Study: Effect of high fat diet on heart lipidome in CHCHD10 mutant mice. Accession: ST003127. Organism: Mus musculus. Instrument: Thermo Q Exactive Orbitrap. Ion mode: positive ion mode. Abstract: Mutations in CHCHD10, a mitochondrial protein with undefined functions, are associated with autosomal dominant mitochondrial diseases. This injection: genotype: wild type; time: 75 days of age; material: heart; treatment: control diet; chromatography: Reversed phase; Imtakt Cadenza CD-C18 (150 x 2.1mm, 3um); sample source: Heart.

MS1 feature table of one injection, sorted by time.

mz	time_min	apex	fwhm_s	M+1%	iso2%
556.3027	6.06	2.9e5	8	33	-
580.4410	6.08	1.0e6	7	36	-
567.3541	6.08	5.3e5	5	-	-
414.3572	6.08	3.4e5	7	-	-
560.3103	6.10	3.9e6	6	31	-
531.4045	6.10	9.4e5	7	-	-
629.3140	6.10	5.9e5	6	-	-
612.3239	6.10	5.3e5	6	45	-
552.3836	6.10	4.8e5	6	-	-
1043.7005	6.12	9.4e5	5	-	-
504.3429	6.12	5.4e5	9	-	-
399.3572	6.12	3.6e5	8	-	-
556.4407	6.12	3.4e5	27	-	-
468.3884	6.12	2.7e5	35	-	-
1039.6672	6.13	3.9e6	7	55	22
536.4151	6.13	8.4e5	7	-	-
580.3598	6.15	1.5e6	12	36	-
651.4434	6.15	7.8e5	9	-	-
1056.6439	6.15	6.9e5	7	-	-
778.9934	6.15	6.0e5	6	56	-
598.2640	6.15	5.3e5	9	-	-
462.2969	6.15	3.4e5	9	-	-
1029.6253	6.17	3.9e6	7	61	28
478.3280	6.17	3.4e6	8	-	-
1014.1531	6.17	2.1e6	6	-	-
765.9856	6.17	2.1e6	7	93	-
479.3298	6.17	1.8e6	5	-	-
515.3124	6.17	1.5e6	7	62	-
940.7055	6.17	4.8e5	5	-	-
604.3017	6.17	2.9e5	9	-	-
524.3001	6.17	2.8e5	8	-	-
1098.6276	6.19	1.1e6	7	-	-
580.2915	6.19	1.1e6	9	-	-
627.4070	6.19	8.3e5	7	-	-
865.3833	6.19	2.7e5	7	-	-
452.3725	6.21	3.2e6	8	27	-
586.3076	6.21	1.5e6	10	35	-
594.3744	6.21	9.9e5	12	-	-
388.3419	6.21	7.0e5	326	-	-
492.3889	6.21	5.6e5	5	-	-
638.2772	6.21	5.5e5	8	-	-
496.4194	6.21	5.4e5	13	-	-
806.5675	6.23	1.5e6	8	-	-
603.2978	6.23	1.0e6	13	-	-
530.3229	6.23	7.9e5	7	-	-
760.5829	6.23	7.4e5	14	-	-
600.4665	6.23	6.7e5	7	-	-
614.4821	6.25	5.1e5	23	-	-
620.3907	6.25	4.9e5	7	-	-
1046.7115	6.27	5.3e6	7	62	16
1023.7236	6.27	7.9e5	6	-	-
782.5671	6.27	7.5e5	13	-	-
786.5979	6.27	6.0e5	10	-	-
1062.6842	6.27	5.7e5	5	-	-
595.3785	6.27	3.6e5	12	-	-
1079.7704	6.29	4.7e6	6	53	16
1056.7826	6.29	1.6e6	6	-	-
511.3872	6.29	1.4e6	6	-	-
346.3325	6.29	1.1e6	8	-	-
566.3473	6.29	7.4e5	10	-	-
636.3572	6.29	6.4e5	9	-	-
1015.7420	6.29	5.8e5	6	-	-
1037.7242	6.29	4.1e5	6	-	-
548.3701	6.31	4.2e6	8	35	58
1072.7267	6.31	3.6e6	7	56	19
527.3857	6.31	1.0e6	8	-	-
619.3667	6.31	9.6e5	9	19	-
1088.7013	6.31	5.9e5	6	-	-
684.5039	6.31	5.7e5	8	-	-
1049.7357	6.31	5.6e5	6	-	-
1078.7635	6.31	5.4e5	5	-	-
550.3505	6.31	4.6e5	6	-	-
613.3507	6.31	4.6e5	7	-	-
660.4665	6.31	4.4e5	7	-	-
1043.7010	6.33	2.1e6	7	61	41
595.3165	6.33	1.1e6	10	39	-
1065.6825	6.33	1.1e6	5	51	-
512.3913	6.33	7.5e5	6	-	-
629.3152	6.33	5.8e5	8	-	-
357.2563	6.33	4.5e5	7	-	-
487.3207	6.33	4.4e5	9	-	-
612.3230	6.33	4.4e5	9	34	-
286.3098	6.35	1.6e6	9	22	-
556.4403	6.35	7.0e5	9	19	-
509.3015	6.35	5.1e5	8	-	-
617.2976	6.35	4.1e5	8	-	-
1004.6649	6.37	7.7e5	6	-	-
997.6207	6.37	6.3e5	5	-	-
982.6831	6.37	6.3e5	9	52	-
975.6381	6.37	5.3e5	5	40	-
1026.6465	6.37	4.1e5	6	-	-
807.5717	6.37	3.9e5	5	-	-
758.5681	6.37	2.9e5	6	-	-
341.1080	6.37	2.8e5	6	-	-
476.2739	6.39	3.6e6	8	25	-
498.2558	6.39	1.1e6	7	-	-
436.2809	6.39	7.8e5	7	-	-
313.2730	6.39	6.7e5	8	18	-
667.3740	6.39	6.5e5	8	-	-
907.5767	6.39	4.8e5	6	-	-
492.2477	6.39	4.7e5	8	-	-
463.1301	6.39	4.4e5	7	43	-
371.1006	6.39	3.9e5	6	-	-
929.5573	6.39	3.8e5	6	-	-
598.3847	6.39	3.6e5	6	-	-
445.1199	6.39	3.2e5	7	-	-
971.6042	6.39	2.9e5	6	-	-
480.1569	6.39	2.8e5	7	48	-
621.3321	6.41	2.7e6	11	31	8
643.3139	6.41	7.3e5	12	35	-
496.3981	6.43	1.3e6	13	35	-
512.4152	6.43	5.9e5	12	-	-
686.5036	6.43	4.0e5	8	44	-
608.3905	6.43	3.1e5	14	36	-
415.3885	6.44	1.5e6	9	27	-
392.3126	6.46	1.5e6	12	24	-
806.5681	6.46	1.1e6	5	48	-
940.6361	6.46	6.4e5	7	39	-
782.5677	6.46	6.4e5	5	41	25
309.3257	6.46	4.5e5	8	-	-
786.5992	6.46	4.4e5	5	42	-
810.5992	6.46	4.0e5	5	60	-
876.7995	6.46	3.1e5	7	-	-
962.6178	6.46	3.0e5	8	53	-
538.3494	6.48	1.5e6	8	31	-
408.2866	6.48	1.1e6	9	30	-
666.4326	6.48	7.0e5	7	36	-
622.4065	6.48	4.5e5	11	44	-
354.3360	6.48	4.0e5	12	31	-
309.2418	6.48	2.9e5	19	28	-
478.3883	6.48	2.8e5	9	35	-
525.3080	6.50	2.9e6	7	-	-
995.6776	6.50	2.3e6	6	47	13
531.3153	6.50	1.8e6	12	26	5
469.3410	6.50	1.4e6	8	24	-
346.3326	6.50	1.1e6	8	22	-
540.3655	6.50	1.1e6	8	36	-
1017.6580	6.50	8.4e5	8	47	16
1004.6642	6.50	5.2e5	7	-	-
1039.6408	6.50	4.4e5	6	38	-
1037.7244	6.50	4.2e5	6	65	-
1030.6806	6.50	3.8e5	8	48	30
1011.6450	6.50	3.8e5	7	58	-
1008.6989	6.50	3.3e5	7	67	-
564.3651	6.50	3.2e5	15	54	-
994.6712	6.50	3.2e5	6	-	-
593.2862	6.50	2.9e5	9	-	-
562.3470	6.50	2.7e5	7	-	-
597.5194	6.50	2.6e5	9	30	-
486.3454	6.52	4.4e6	8	-	-
973.6955	6.52	4.0e6	7	55	17
376.3179	6.52	3.9e6	8	21	-
966.6514	6.52	2.7e6	6	49	15
392.2922	6.52	1.6e6	8	30	5
319.2990	6.52	1.6e6	9	24	-
508.3270	6.52	6.8e5	9	-	-
972.6897	6.52	6.6e5	6	-	-
398.3730	6.52	4.5e5	8	24	-
642.4773	6.52	4.3e5	8	59	-
579.5088	6.52	2.8e5	8	44	-
548.3702	6.54	4.4e6	8	35	-
502.2895	6.54	4.2e6	9	27	4
399.3938	6.54	1.9e6	8	25	-
988.6321	6.54	1.2e6	7	58	13
518.2653	6.54	9.6e5	8	22	-
959.6063	6.54	5.9e5	6	60	-
468.3888	6.54	5.7e5	12	26	-
1010.6130	6.54	5.0e5	7	-	-
339.2887	6.54	4.5e5	8	-	-
547.2897	6.54	4.4e5	9	-	-
981.5860	6.54	3.3e5	6	51	-
524.2717	6.56	7.2e5	11	26	-
462.2967	6.56	5.2e5	9	24	-
502.3258	6.58	3.1e6	7	27	4
518.3003	6.58	1.4e6	6	27	-
1109.6615	6.58	4.5e5	6	54	-
583.3234	6.60	4.9e6	9	31	6
601.3339	6.62	3.1e6	9	30	8
623.3158	6.62	2.4e6	8	28	5
341.3043	6.62	8.6e5	11	23	-
645.2977	6.62	5.9e5	8	33	-
598.4517	6.62	4.3e5	8	38	-
647.3482	6.62	4.0e5	11	42	-
312.3619	6.62	3.0e5	11	22	-
639.2879	6.62	2.8e5	7	29	15
714.4676	6.64	8.5e5	7	42	-
403.2837	6.64	4.5e5	16	-	-
458.3834	6.64	3.0e5	12	25	-
348.0699	6.66	5.3e5	77	-	-
424.3624	6.66	4.5e5	11	36	-
1061.5633	6.66	3.4e5	8	46	-
659.2858	6.68	5.9e6	8	36	9
675.2601	6.68	5.5e6	8	36	12
697.3605	6.68	5.2e6	7	40	11
724.4088	6.68	4.2e6	8	40	12
681.3418	6.68	2.0e6	10	-	-
700.3126	6.68	1.6e6	8	36	10
710.3931	6.68	1.4e6	8	38	-
696.3795	6.68	1.4e6	8	-	-
597.3326	6.68	6.9e5	10	36	-
